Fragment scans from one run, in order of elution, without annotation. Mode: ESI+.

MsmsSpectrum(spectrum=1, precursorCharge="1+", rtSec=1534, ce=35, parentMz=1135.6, peaks=[(1091.6, 100.00), (959.6, 76.51), (731.1, 52.39), (433.3, 45.65), (631.4, 34.35), (918.5, 33.40), (725.4, 32.28), (1115.3, 29.86), (1119.5, 29.30), (428.8, 22.45), (1036.4, 21.63), (934.5, 20.74), (1055.6, 20.64), (649.5, 18.31), (711.8, 17.92), (933.3, 15.42), (1071.2, 15.05), (1069.5, 14.43)])

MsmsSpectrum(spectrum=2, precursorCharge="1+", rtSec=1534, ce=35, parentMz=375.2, peaks=[(356.9, 100.00), (253.1, 51.17), (271.1, 38.40), (235.1, 30.81), (338.9, 8.84)])

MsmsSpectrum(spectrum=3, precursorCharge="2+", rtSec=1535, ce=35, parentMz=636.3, peaks=[(570.2, 100.00), (591.6, 32.79), (1109.5, 32.45), (554.6, 29.96), (545.3, 28.81), (546.3, 26.46), (569.3, 24.91), (618.3, 22.85), (592.5, 20.62), (495.0, 19.53), (571.0, 19.53), (481.6, 18.23), (626.3, 17.60), (615.6, 16.91), (521.3, 16.50), (612.1, 15.98), (581.2, 15.84), (1139.7, 13.61)])

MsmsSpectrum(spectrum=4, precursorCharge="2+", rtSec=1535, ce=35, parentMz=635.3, peaks=[(591.6, 100.00), (569.4, 91.85), (617.5, 89.01), (615.5, 66.60), (568.7, 60.45), (603.2, 42.21), (1107.3, 38.65), (614.4, 28.83), (590.8, 25.10), (553.8, 21.20), (589.3, 17.74), (571.4, 17.57), (445.5, 17.52), (544.3, 16.03), (599.0, 15.60), (545.5, 15.50), (549.5, 15.04), (517.5, 14.53)])

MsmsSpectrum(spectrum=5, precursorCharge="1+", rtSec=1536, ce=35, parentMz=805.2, peaks=[(273.1, 100.00), (357.1, 42.85), (449.1, 29.17), (271.1, 7.83), (264.1, 7.73), (355.1, 4.83), (339.1, 4.71), (275.1, 4.05)])

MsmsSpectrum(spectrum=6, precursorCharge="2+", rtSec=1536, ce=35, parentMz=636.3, peaks=[(570.4, 100.00), (593.4, 75.49), (555.3, 62.21), (545.3, 39.06), (1139.5, 29.27), (592.6, 28.12), (617.6, 26.93), (489.2, 26.81), (482.0, 24.16), (963.1, 22.12), (1109.8, 20.83), (1110.6, 19.85), (616.3, 18.99), (571.7, 18.02), (618.3, 16.83), (563.0, 16.81), (536.3, 14.99), (605.1, 14.84)])

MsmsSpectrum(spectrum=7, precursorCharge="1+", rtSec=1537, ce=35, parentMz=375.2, peaks=[(356.9, 100.00), (253.0, 52.64), (271.1, 34.01), (235.0, 29.81), (339.0, 10.30)])

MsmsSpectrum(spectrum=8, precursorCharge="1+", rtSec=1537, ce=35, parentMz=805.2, peaks=[(273.1, 100.00), (357.0, 47.73), (449.1, 32.25), (264.2, 9.83), (271.1, 7.65), (274.2, 4.08)])

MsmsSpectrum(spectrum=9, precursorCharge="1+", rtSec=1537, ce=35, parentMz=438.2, peaks=[(249.0, 100.00), (135.1, 58.20), (420.3, 41.67), (421.1, 41.31), (419.4, 33.89), (402.9, 25.29), (391.4, 23.63), (392.3, 21.47), (383.1, 21.22), (154.9, 19.46), (385.2, 17.85), (153.2, 17.00), (418.2, 11.76), (231.0, 10.79), (172.9, 7.89), (201.1, 7.40), (401.4, 7.04), (375.5, 7.01)])

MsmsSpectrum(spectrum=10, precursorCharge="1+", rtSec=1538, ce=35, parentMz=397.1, peaks=[(353.2, 100.00), (293.3, 77.78), (249.2, 22.72), (311.3, 11.65), (379.3, 7.46), (335.3, 6.79), (378.5, 4.70), (291.2, 4.19)])

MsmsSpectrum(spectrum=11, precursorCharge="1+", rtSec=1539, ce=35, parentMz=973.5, peaks=[(519.5, 100.00), (827.1, 64.99), (518.8, 48.07), (651.1, 35.45), (695.2, 28.39), (825.9, 20.51), (694.3, 19.96), (825.0, 19.59), (473.1, 17.44), (840.8, 16.63), (677.1, 15.22), (531.4, 13.60), (665.1, 12.65), (517.5, 11.15), (679.1, 10.27), (678.2, 10.05), (483.3, 8.07), (663.1, 7.86)])

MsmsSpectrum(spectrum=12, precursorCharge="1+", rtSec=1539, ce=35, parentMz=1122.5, peaks=[(711.5, 100.00), (712.5, 42.07), (990.1, 20.87), (1122.2, 20.65), (710.7, 11.03), (433.3, 8.94), (991.2, 8.47), (890.2, 8.03), (879.2, 4.64), (959.6, 4.54)])

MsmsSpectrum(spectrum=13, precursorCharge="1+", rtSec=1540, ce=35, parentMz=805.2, peaks=[(273.1, 100.00), (357.1, 42.85), (449.1, 30.03), (264.1, 8.40), (271.2, 7.00), (339.1, 4.90)])

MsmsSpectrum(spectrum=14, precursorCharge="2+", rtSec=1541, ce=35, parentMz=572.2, peaks=[(506.2, 100.00), (554.2, 15.84), (563.3, 15.00), (484.2, 8.25), (475.3, 7.01), (541.3, 5.11), (497.4, 4.22), (466.3, 4.11)])

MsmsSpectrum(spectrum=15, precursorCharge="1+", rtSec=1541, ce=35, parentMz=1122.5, peaks=[(665.0, 100.00), (473.2, 87.11), (840.9, 71.14), (519.2, 46.46), (501.1, 43.43), (713.5, 34.13), (455.2, 29.08), (677.0, 26.34), (695.1, 20.45), (711.5, 19.25), (797.0, 19.25), (647.2, 17.31), (631.1, 16.87), (822.9, 15.36), (437.3, 13.62), (972.4, 13.39), (694.4, 12.98), (619.2, 11.09)])

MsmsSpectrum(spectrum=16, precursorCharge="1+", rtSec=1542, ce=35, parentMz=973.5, peaks=[(955.4, 100.00), (811.5, 41.60), (797.3, 26.98), (563.2, 25.29), (539.9, 24.85), (827.1, 22.95), (439.2, 19.85), (775.3, 18.75), (581.2, 17.25), (282.4, 16.99), (719.4, 16.30), (565.3, 15.88), (627.3, 14.66), (909.2, 14.51), (853.9, 12.13), (409.4, 12.04), (833.5, 11.31), (940.9, 11.10)])

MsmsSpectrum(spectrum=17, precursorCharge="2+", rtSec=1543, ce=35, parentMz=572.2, peaks=[(506.2, 100.00), (554.2, 16.64), (563.3, 16.46), (541.3, 6.32), (484.3, 6.12), (475.3, 5.49), (497.4, 4.68), (733.2, 4.46)])

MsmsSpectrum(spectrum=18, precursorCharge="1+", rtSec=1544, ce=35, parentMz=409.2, peaks=[(352.9, 100.00), (335.0, 19.58), (391.3, 5.70)])

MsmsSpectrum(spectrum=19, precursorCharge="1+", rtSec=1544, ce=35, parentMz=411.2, peaks=[(355.1, 100.00), (393.4, 49.61), (337.2, 40.80), (354.5, 16.14), (392.3, 11.72), (265.2, 8.33), (367.2, 6.17), (391.2, 6.06), (319.0, 5.69), (335.0, 5.12), (279.1, 4.90), (317.3, 4.45), (351.4, 4.41), (375.4, 4.10), (379.3, 4.07)])

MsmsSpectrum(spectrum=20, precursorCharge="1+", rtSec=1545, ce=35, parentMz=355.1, peaks=[(337.0, 100.00), (319.0, 16.16), (335.1, 5.31), (231.2, 4.29)])

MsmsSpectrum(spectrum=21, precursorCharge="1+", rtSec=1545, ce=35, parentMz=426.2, peaks=[(408.8, 100.00), (352.9, 17.09), (407.4, 5.68)])

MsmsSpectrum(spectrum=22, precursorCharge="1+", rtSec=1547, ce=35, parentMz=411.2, peaks=[(354.9, 100.00), (393.3, 61.33), (337.0, 37.35), (265.1, 22.64), (392.3, 13.23), (279.0, 13.22), (365.2, 7.86), (379.3, 6.63), (353.2, 4.89), (229.3, 4.82), (391.3, 4.75), (217.3, 4.34), (394.4, 4.07)])

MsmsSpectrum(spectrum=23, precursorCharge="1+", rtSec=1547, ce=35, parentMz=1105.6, peaks=[(995.1, 100.00), (1077.7, 93.16), (1061.5, 81.20), (761.1, 62.65), (575.4, 44.75), (895.4, 40.80), (833.6, 36.21), (1063.4, 33.76), (808.7, 30.93), (571.1, 30.91), (900.9, 29.54), (723.4, 29.03), (747.4, 28.52), (1079.2, 24.58), (943.1, 22.50), (570.1, 22.03), (817.4, 21.62), (588.4, 21.37)])

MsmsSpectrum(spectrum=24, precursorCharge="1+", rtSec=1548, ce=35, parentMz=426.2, peaks=[(408.8, 100.00), (353.0, 9.48), (375.5, 6.97), (376.5, 5.90), (407.6, 5.71), (405.2, 4.06)])

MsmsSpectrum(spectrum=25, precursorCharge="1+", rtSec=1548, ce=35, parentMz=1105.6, peaks=[(679.1, 100.00), (483.3, 68.02), (678.2, 46.92), (533.2, 45.09), (973.0, 44.90), (659.3, 39.55), (840.7, 36.72), (810.8, 34.81), (513.4, 30.47), (463.4, 30.15), (972.0, 29.88), (629.0, 27.76), (440.8, 22.24), (826.9, 19.62), (482.6, 18.16), (809.7, 17.98), (664.6, 17.74), (481.1, 17.43)])

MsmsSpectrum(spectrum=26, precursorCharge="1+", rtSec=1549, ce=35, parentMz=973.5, peaks=[(955.3, 100.00), (917.5, 60.16), (915.8, 55.71), (949.8, 55.22), (953.6, 42.68), (779.5, 35.11), (943.4, 27.12), (873.3, 23.36), (786.5, 19.17), (481.3, 17.36), (860.2, 17.36), (811.3, 17.20), (921.3, 17.14), (553.8, 14.53), (828.4, 13.02), (716.4, 12.41), (823.3, 11.09), (696.1, 11.04)])

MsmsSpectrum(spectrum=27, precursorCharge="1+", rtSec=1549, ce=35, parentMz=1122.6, peaks=[(712.5, 100.00), (711.5, 90.62), (990.1, 29.17), (433.2, 16.61), (878.1, 9.21), (778.0, 7.51), (890.0, 7.35), (709.8, 4.04)])

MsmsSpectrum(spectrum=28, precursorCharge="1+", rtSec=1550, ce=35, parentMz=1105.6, peaks=[(1078.9, 100.00), (1088.5, 99.07), (948.7, 75.44), (907.5, 71.83), (786.9, 67.77), (1077.8, 67.68), (914.7, 58.35), (580.4, 57.47), (864.6, 49.95), (1079.7, 40.53), (1033.5, 32.84), (662.6, 32.67), (1062.0, 23.66), (788.0, 23.12), (749.5, 21.68), (876.5, 20.21), (856.6, 20.04), (994.6, 18.90)])

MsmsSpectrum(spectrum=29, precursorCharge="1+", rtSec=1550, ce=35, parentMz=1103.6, peaks=[(1029.6, 100.00), (769.5, 59.96), (757.4, 46.97), (1025.4, 43.51), (1075.8, 35.11)])

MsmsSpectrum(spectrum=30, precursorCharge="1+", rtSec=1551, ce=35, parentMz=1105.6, peaks=[(678.2, 100.00), (679.1, 86.18), (483.3, 85.35), (677.1, 73.88), (972.8, 52.73), (482.2, 50.93), (533.3, 46.00), (809.4, 43.24), (971.8, 40.84), (532.2, 38.33), (841.0, 36.57), (513.2, 35.91), (826.8, 32.23), (512.2, 32.10), (810.3, 31.49), (481.2, 30.91), (825.7, 25.15), (840.2, 23.75)])

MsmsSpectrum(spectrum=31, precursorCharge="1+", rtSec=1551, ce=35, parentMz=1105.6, peaks=[(1077.7, 100.00), (1078.8, 58.11), (949.6, 48.00), (863.5, 23.19), (995.7, 21.97), (948.8, 17.49), (755.6, 16.46), (781.7, 15.12), (431.5, 14.87), (708.7, 13.60), (654.6, 13.02), (906.2, 11.58), (987.9, 10.78), (843.3, 9.99), (639.7, 9.79), (896.2, 9.55), (482.4, 9.45), (929.7, 8.82)])

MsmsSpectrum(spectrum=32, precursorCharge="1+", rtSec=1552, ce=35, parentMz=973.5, peaks=[(899.3, 100.00), (928.9, 66.89), (775.4, 53.12), (953.3, 52.20), (921.6, 45.34), (543.1, 40.92), (516.0, 35.47), (776.3, 33.89), (841.8, 33.52), (955.7, 33.37), (603.2, 32.62), (709.4, 30.66), (811.3, 30.42), (593.5, 24.05), (943.1, 21.04), (517.0, 20.31), (613.2, 19.63), (696.3, 18.55)])

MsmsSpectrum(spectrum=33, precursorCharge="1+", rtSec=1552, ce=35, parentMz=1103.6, peaks=[(475.3, 100.00), (887.1, 94.24), (1012.9, 85.89), (1085.3, 51.27), (769.6, 48.02), (1058.8, 43.63), (1060.0, 43.14), (1028.7, 29.86), (657.4, 20.57)])

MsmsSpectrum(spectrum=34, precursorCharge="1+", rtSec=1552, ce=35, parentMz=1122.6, peaks=[(711.5, 100.00), (712.6, 90.19), (990.0, 27.20), (433.3, 24.98), (990.9, 7.81), (710.6, 5.96), (959.5, 5.22), (890.1, 4.29)])

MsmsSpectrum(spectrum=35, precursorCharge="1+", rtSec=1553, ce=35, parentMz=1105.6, peaks=[(679.1, 100.00), (483.3, 94.63), (678.1, 81.15), (677.2, 73.83), (482.6, 53.03), (972.2, 51.32), (533.1, 48.97), (811.0, 45.39), (973.0, 43.43), (512.3, 43.04), (827.0, 41.11), (841.0, 41.06), (838.9, 39.75), (659.4, 36.38), (810.0, 34.28), (513.4, 33.69), (825.2, 33.28), (481.2, 32.25)])

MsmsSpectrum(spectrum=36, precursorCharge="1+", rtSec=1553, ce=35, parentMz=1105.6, peaks=[(1078.8, 100.00), (1090.1, 60.06), (1077.8, 55.18), (749.3, 30.96), (930.7, 30.32), (838.8, 28.96), (761.6, 28.52), (948.9, 26.17), (933.0, 23.45), (865.5, 20.40), (994.9, 18.35), (1062.7, 17.81), (957.8, 16.33), (1088.8, 15.92), (1063.6, 15.71), (363.2, 14.12), (570.6, 13.65), (949.6, 12.93)])

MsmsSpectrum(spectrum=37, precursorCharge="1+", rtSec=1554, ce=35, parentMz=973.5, peaks=[(936.9, 100.00), (955.7, 98.63), (955.0, 86.72), (821.3, 72.80), (929.2, 65.38), (679.1, 57.03), (555.1, 56.15), (941.4, 45.26), (672.0, 41.38), (668.2, 32.42), (573.3, 30.54), (811.6, 30.52), (449.2, 20.96), (694.8, 20.94), (380.5, 20.41), (287.0, 15.98), (838.6, 15.49), (400.2, 13.29)])

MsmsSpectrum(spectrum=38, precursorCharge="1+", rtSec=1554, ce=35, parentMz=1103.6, peaks=[(1014.6, 100.00), (1083.4, 54.83), (1029.4, 42.24), (1075.9, 33.54), (481.6, 26.12), (1059.6, 22.05), (955.5, 19.29), (1071.0, 17.21), (880.9, 12.84), (736.7, 12.39), (1043.0, 9.60), (732.3, 7.56), (841.5, 6.65)])

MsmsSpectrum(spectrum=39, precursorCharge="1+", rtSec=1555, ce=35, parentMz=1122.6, peaks=[(711.5, 100.00), (712.5, 96.34), (433.3, 31.86), (990.0, 15.11), (878.0, 7.29), (990.7, 5.73), (709.5, 5.65)])

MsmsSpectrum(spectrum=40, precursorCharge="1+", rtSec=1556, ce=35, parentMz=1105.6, peaks=[(679.1, 100.00), (483.2, 89.94), (533.2, 53.56), (678.1, 41.85), (463.3, 36.52), (971.9, 35.33), (972.8, 34.84), (676.9, 34.20), (513.2, 30.86), (826.5, 26.95), (811.1, 26.86), (840.0, 23.79), (482.4, 21.26), (664.8, 20.76), (810.2, 20.20), (658.7, 19.65), (441.0, 19.36), (841.1, 18.92)])

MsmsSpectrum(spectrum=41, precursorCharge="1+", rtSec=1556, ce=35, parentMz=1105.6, peaks=[(948.9, 100.00), (765.3, 90.48), (1078.8, 74.32), (1088.5, 70.26), (749.9, 66.26), (1070.3, 48.27), (991.5, 43.51), (1077.9, 40.21), (522.5, 39.43), (1021.2, 37.84), (1010.2, 37.04), (1086.4, 33.67), (750.6, 31.96), (1018.5, 31.91), (1061.8, 31.64), (1031.6, 31.35), (927.7, 29.59), (944.4, 26.25)])

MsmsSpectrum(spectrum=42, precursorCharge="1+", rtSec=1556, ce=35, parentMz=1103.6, peaks=[(1084.9, 100.00), (1059.7, 19.29), (771.7, 18.99), (1083.2, 18.46), (693.3, 17.48), (903.4, 14.62), (739.6, 14.29), (959.3, 13.79), (1057.5, 12.61), (795.6, 12.26), (939.8, 12.24), (777.4, 10.60), (1086.1, 9.24), (749.2, 5.98), (759.0, 5.69)])

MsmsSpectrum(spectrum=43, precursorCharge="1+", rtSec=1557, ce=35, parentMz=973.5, peaks=[(955.6, 100.00), (954.7, 47.00), (953.3, 41.80), (789.6, 38.82), (811.4, 23.91), (927.7, 18.18), (929.2, 16.46), (626.2, 14.88), (841.6, 12.74), (855.5, 10.70), (956.7, 10.57), (842.6, 8.55), (910.4, 7.99), (936.4, 7.40), (581.0, 6.95), (469.4, 6.75), (321.3, 6.71), (538.4, 6.30)])

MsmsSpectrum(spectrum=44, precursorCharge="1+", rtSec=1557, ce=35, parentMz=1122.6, peaks=[(711.5, 100.00), (712.5, 67.48), (433.2, 23.28), (959.5, 15.15), (990.0, 14.14), (434.3, 8.27), (710.5, 8.23), (960.6, 8.04), (709.4, 4.25)])

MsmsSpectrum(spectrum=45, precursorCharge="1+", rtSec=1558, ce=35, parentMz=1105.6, peaks=[(679.2, 100.00), (483.3, 87.21), (678.3, 76.07), (971.9, 53.37), (677.4, 49.12), (533.2, 45.90), (532.0, 42.38), (841.0, 35.89), (512.7, 33.81), (839.4, 33.76), (481.5, 32.15), (970.9, 31.13), (972.9, 31.01), (676.5, 30.66), (513.5, 29.98), (810.4, 29.71), (531.0, 28.56), (482.2, 28.10)])

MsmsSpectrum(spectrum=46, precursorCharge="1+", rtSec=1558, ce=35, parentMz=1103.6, peaks=[(949.3, 100.00), (1069.5, 94.19), (365.5, 84.62), (371.3, 84.38), (969.3, 81.88), (954.6, 61.33), (1059.1, 43.73), (1084.9, 43.09), (465.2, 42.68), (793.5, 36.35), (795.3, 35.06), (1071.7, 31.20), (1002.4, 27.86), (811.4, 22.99)])

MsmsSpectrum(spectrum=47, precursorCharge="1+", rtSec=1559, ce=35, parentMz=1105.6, peaks=[(995.6, 100.00), (1077.6, 96.09), (1062.7, 91.46), (948.5, 78.96), (968.7, 60.79), (966.3, 53.12), (926.6, 50.63), (1086.6, 49.00), (511.1, 46.14), (531.4, 41.65), (974.4, 40.31), (932.0, 39.62), (1079.9, 38.53), (588.4, 38.06), (1078.7, 34.25), (768.6, 32.81), (628.4, 32.62), (696.8, 31.35)])

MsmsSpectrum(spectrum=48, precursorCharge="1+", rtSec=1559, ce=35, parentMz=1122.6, peaks=[(711.5, 100.00), (712.6, 85.35), (433.3, 27.88), (959.5, 18.10), (960.5, 15.48), (890.0, 8.69), (710.5, 8.36), (990.2, 6.90), (709.5, 6.63), (434.2, 6.21), (1002.4, 4.71)])

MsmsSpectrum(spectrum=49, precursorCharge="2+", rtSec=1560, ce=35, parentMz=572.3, peaks=[(505.7, 100.00), (506.4, 68.31), (981.5, 39.79), (980.7, 30.59), (538.4, 26.10), (979.5, 24.19), (457.5, 20.37), (456.7, 15.43), (449.2, 15.22), (562.1, 13.84), (472.4, 10.09), (423.5, 9.84), (480.6, 9.81), (447.3, 9.78), (481.4, 9.73), (537.4, 9.63), (490.5, 9.18), (433.5, 9.03)])

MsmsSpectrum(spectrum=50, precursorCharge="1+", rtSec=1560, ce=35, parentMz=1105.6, peaks=[(678.2, 100.00), (840.0, 73.39), (677.2, 68.21), (483.2, 61.23), (971.9, 57.03), (679.1, 55.76), (810.0, 49.29), (532.1, 49.02), (970.9, 42.80), (463.3, 42.72), (841.0, 42.09), (530.9, 37.52), (481.2, 33.89), (810.9, 33.76), (533.1, 32.15), (628.4, 27.78), (825.9, 27.71), (513.4, 27.03)])

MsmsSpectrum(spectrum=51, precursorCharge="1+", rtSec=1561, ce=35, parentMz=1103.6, peaks=[(1060.7, 100.00), (1085.7, 59.67), (1059.4, 58.25), (440.7, 56.54), (941.6, 52.88), (1088.0, 48.17), (1040.1, 47.61), (787.3, 44.04), (1014.6, 43.04), (484.2, 41.65), (1020.0, 41.53), (1094.7, 40.72), (1015.4, 36.45), (955.3, 35.77), (716.3, 35.18), (487.6, 30.62), (810.2, 30.30), (635.3, 29.61)])

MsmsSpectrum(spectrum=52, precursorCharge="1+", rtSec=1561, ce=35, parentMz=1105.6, peaks=[(1062.2, 100.00), (736.4, 90.77), (749.6, 87.89), (1105.9, 78.08), (930.5, 66.16), (1040.4, 64.79), (995.6, 62.45), (1077.7, 59.13), (1078.5, 58.01), (958.0, 53.37), (994.9, 46.26), (954.3, 45.63), (949.6, 39.55), (379.3, 38.70), (1042.2, 38.06), (562.4, 36.94), (909.4, 36.55), (896.6, 34.47)])

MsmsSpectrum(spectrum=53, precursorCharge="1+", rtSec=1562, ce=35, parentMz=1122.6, peaks=[(711.5, 100.00), (712.5, 59.38), (433.3, 23.44), (959.6, 16.09), (960.6, 14.97), (989.9, 13.37), (710.8, 8.95), (709.6, 5.72)])

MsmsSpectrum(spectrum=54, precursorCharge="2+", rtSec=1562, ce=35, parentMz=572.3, peaks=[(506.2, 100.00), (505.3, 51.56), (981.5, 36.57), (979.5, 31.35), (980.7, 28.78), (457.3, 27.17), (538.5, 23.35), (537.5, 21.44), (456.4, 14.79), (433.4, 13.56), (447.3, 13.26), (490.4, 13.26), (449.3, 12.51), (562.2, 11.03), (481.3, 10.49), (491.3, 8.95), (423.2, 8.42), (480.4, 8.31)])

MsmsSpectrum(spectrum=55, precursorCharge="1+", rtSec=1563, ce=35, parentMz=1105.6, peaks=[(678.2, 100.00), (677.2, 80.37), (679.1, 70.46), (471.2, 70.21), (972.0, 48.51), (482.5, 43.75), (665.0, 41.63), (483.3, 40.62), (826.9, 40.53), (839.2, 39.79), (810.8, 38.26), (793.1, 38.04), (840.1, 36.89), (973.0, 34.77), (971.1, 33.81), (531.3, 33.35), (646.7, 31.37), (629.2, 29.96)])

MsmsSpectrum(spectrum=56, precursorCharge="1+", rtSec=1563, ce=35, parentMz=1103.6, peaks=[(1025.3, 100.00), (1085.4, 85.30), (709.5, 66.16), (1018.4, 42.63), (1084.2, 30.57), (885.7, 29.86), (472.3, 26.64), (751.5, 24.73), (761.5, 24.19), (1059.4, 23.73), (433.5, 21.96), (1030.6, 20.92), (888.6, 18.20), (939.1, 18.04), (462.3, 17.76), (478.1, 16.88), (733.4, 16.71), (612.3, 16.44)])

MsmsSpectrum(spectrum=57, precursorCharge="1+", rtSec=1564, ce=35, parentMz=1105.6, peaks=[(1088.7, 100.00), (1077.4, 56.88), (944.3, 45.02), (1060.5, 39.16), (765.6, 38.16), (879.2, 37.72), (995.6, 34.40), (1020.5, 31.62), (1089.7, 31.59), (768.2, 29.88), (1005.1, 29.13), (994.5, 27.08), (853.9, 26.95), (1078.8, 26.76), (588.7, 25.10), (720.3, 24.28), (1062.8, 23.56), (752.9, 22.30)])

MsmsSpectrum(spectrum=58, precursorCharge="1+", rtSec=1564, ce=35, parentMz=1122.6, peaks=[(711.4, 100.00), (712.5, 59.67), (433.3, 25.22), (960.5, 19.62), (990.0, 17.20), (959.4, 15.09), (890.0, 5.17), (990.9, 5.06), (434.4, 4.97), (878.2, 4.35)])

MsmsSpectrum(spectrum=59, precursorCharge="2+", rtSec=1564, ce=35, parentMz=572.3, peaks=[(506.3, 100.00), (505.6, 57.08), (981.5, 49.68), (433.3, 39.58), (457.5, 22.95), (538.4, 22.05), (980.6, 19.69), (865.5, 16.77), (447.1, 15.75), (562.4, 14.95), (979.5, 14.61), (481.4, 13.42), (449.2, 12.35), (537.7, 12.07), (491.4, 10.57), (423.5, 8.92), (733.4, 8.75), (496.6, 8.68)])

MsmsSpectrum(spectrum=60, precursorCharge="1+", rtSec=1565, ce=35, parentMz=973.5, peaks=[(679.2, 100.00), (483.2, 67.14), (628.9, 42.53), (678.2, 41.65), (841.0, 40.06), (533.1, 36.21), (463.2, 31.18), (513.4, 27.88), (677.1, 27.86), (659.5, 24.43), (839.6, 22.18), (827.1, 21.34), (512.4, 15.89), (811.1, 15.75), (482.4, 14.86), (810.1, 14.67), (511.2, 14.45), (531.0, 13.33)])

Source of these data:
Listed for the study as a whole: Medicago truncatula, blank sample
MS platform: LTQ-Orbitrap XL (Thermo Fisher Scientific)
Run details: tissue: shoot; treatment: 18O-labeled; cultivar: Jemalong A17
Dataset: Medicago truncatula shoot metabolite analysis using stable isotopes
